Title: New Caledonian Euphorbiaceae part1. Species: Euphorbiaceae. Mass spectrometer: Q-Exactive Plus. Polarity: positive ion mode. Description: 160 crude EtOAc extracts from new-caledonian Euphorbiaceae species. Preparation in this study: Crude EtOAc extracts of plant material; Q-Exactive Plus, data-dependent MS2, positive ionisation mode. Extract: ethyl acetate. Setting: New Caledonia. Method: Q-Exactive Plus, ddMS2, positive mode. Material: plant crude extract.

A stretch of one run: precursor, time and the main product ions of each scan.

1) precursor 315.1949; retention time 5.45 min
strong (>30%): 187.111
medium (5-30%): 60.045 147.080 188.115 199.111 213.127 227.143 269.190 315.195
weak (<5%): 131.086 145.065 171.080 209.133 227.179

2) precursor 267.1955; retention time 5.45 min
strong (>30%): 69.070 91.054 119.086 133.101 147.117 203.179
medium (5-30%): 55.055 67.055 79.055 81.070 93.070 95.086 105.070 121.101

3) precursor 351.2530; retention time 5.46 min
strong (>30%): 67.055 71.086 79.055 81.070 93.070 95.086 99.081 107.086 121.101 135.117 151.112 179.143
medium (5-30%): 69.070 119.086

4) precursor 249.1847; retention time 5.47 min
strong (>30%): 91.055 119.086 133.101 147.117 203.179
medium (5-30%): 67.055 69.070 79.055 81.070 93.070 95.086 105.070 121.102 204.183

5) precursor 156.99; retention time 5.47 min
strong (>30%): 74.938 115.964
medium (5-30%): 92.948 97.008 106.992 125.002 133.975
weak (<5%): 78.997

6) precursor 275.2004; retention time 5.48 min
strong (>30%): 81.070 91.055 105.070 119.086 133.101 147.117 219.174 275.200
medium (5-30%): 93.070 95.086 107.086 131.085 145.101 159.117

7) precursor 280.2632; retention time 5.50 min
strong (>30%): 67.055 69.070 81.070 83.086 95.086 97.101 109.101 123.117
medium (5-30%): 55.055 57.070 93.070 107.086 121.101 133.101

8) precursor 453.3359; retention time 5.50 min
strong (>30%): 95.086 107.086 109.101 119.085 121.101 133.101 135.117 147.117 159.117 161.132 175.148 187.148 189.164 201.164

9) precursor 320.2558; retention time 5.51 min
strong (>30%): 320.256
medium (5-30%): 61.011 67.054 77.003 83.086 95.086 107.086 109.101 121.101 186.826

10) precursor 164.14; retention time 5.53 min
strong (>30%): 113.964 164.143
medium (5-30%): 72.938 90.948 131.974
weak (<5%): 81.070 95.086 100.025 107.086 119.086 123.955 133.954 137.096 147.044

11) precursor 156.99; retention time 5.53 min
strong (>30%): 115.964
medium (5-30%): 74.938 92.948 97.008 106.992 125.002 133.974
weak (<5%): 78.997

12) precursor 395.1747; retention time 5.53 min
strong (>30%): 98.097 311.117
medium (5-30%): 63.970 182.154 312.119
weak (<5%): 99.100 294.090 395.172

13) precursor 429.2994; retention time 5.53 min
strong (>30%): 107.086 121.101 133.101 135.080 135.117 147.116 159.117 161.095 175.111 203.144
medium (5-30%): 81.070 95.086 119.086 215.143

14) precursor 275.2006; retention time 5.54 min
strong (>30%): 55.055 67.055 79.055 81.070 91.055 93.070 105.070 107.086 109.101 119.086 133.101 147.117 149.096 275.200

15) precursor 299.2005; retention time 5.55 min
strong (>30%): 173.096 187.112 199.112 211.112 213.127
medium (5-30%): 147.080 185.096 197.096 201.127 225.127 239.143 281.190 282.279 299.200

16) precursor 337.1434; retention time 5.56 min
strong (>30%): 337.143
medium (5-30%): 107.049 201.055 215.106 243.101 283.096 295.096 295.132 319.133
weak (<5%): 81.070 215.070 230.094 231.102 267.101

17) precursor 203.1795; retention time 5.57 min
strong (>30%): 95.086 107.086 109.101 133.101 147.117 203.179
medium (5-30%): 81.070 84.960 93.070 105.070 119.086 121.101 135.117 161.133

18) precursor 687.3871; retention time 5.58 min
strong (>30%): 687.385
medium (5-30%): 64.945 217.048 493.325 643.396
weak (<5%): 108.873 292.175 317.904 379.045 449.337 454.068 538.418 644.397

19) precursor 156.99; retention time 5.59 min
strong (>30%): 115.964
medium (5-30%): 74.938 92.948 97.008 106.992 125.002 133.974
weak (<5%): 78.997 110.071

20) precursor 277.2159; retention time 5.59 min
strong (>30%): 67.055 79.055 81.070 93.070 95.086 107.086 121.101 135.117 149.132 277.216
medium (5-30%): 69.070 105.070 109.101 133.101

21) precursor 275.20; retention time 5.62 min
strong (>30%): 79.055 81.070 91.054 93.070 105.070 119.086 133.101 147.117 275.200
medium (5-30%): 55.055 63.949 95.086 107.086 145.101

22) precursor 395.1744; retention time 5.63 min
strong (>30%): 98.097 311.117
medium (5-30%): 182.154 312.119
weak (<5%): 96.081 99.100 395.173

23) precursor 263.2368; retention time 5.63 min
strong (>30%): 67.055 81.070 95.086 109.101
medium (5-30%): 57.071 83.086 93.070 121.101 123.117 133.101 147.117 161.132 245.226 263.236

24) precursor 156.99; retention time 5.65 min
strong (>30%): 115.964
medium (5-30%): 74.938 92.948 97.008 106.992 125.003 133.975
weak (<5%): 78.997 116.972

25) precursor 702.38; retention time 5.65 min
strong (>30%): 539.319 540.322 702.375
medium (5-30%): 347.094 541.326

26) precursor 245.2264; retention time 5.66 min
strong (>30%): 67.055 69.070 81.070 93.070 95.086 107.086 119.086 121.101 133.101 147.117 161.132 163.148 175.148 245.226

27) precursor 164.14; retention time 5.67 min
strong (>30%): 113.964 164.143
medium (5-30%): 72.938 90.948 131.974
weak (<5%): 67.055 81.070 84.960 95.086 99.948 100.025 107.086 133.954

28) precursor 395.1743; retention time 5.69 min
strong (>30%): 98.097 311.117
medium (5-30%): 64.074 182.154 312.119
weak (<5%): 57.070 85.065 99.100 294.088 395.173

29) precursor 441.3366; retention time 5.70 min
strong (>30%): 81.070 85.065 95.086 107.086 109.102 119.085 121.101 133.101 135.117 145.101 147.117 149.132 159.117 191.143

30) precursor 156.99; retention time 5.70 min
strong (>30%): 74.938 115.964
medium (5-30%): 92.948 97.008 106.992 125.003 133.975
weak (<5%): 78.997
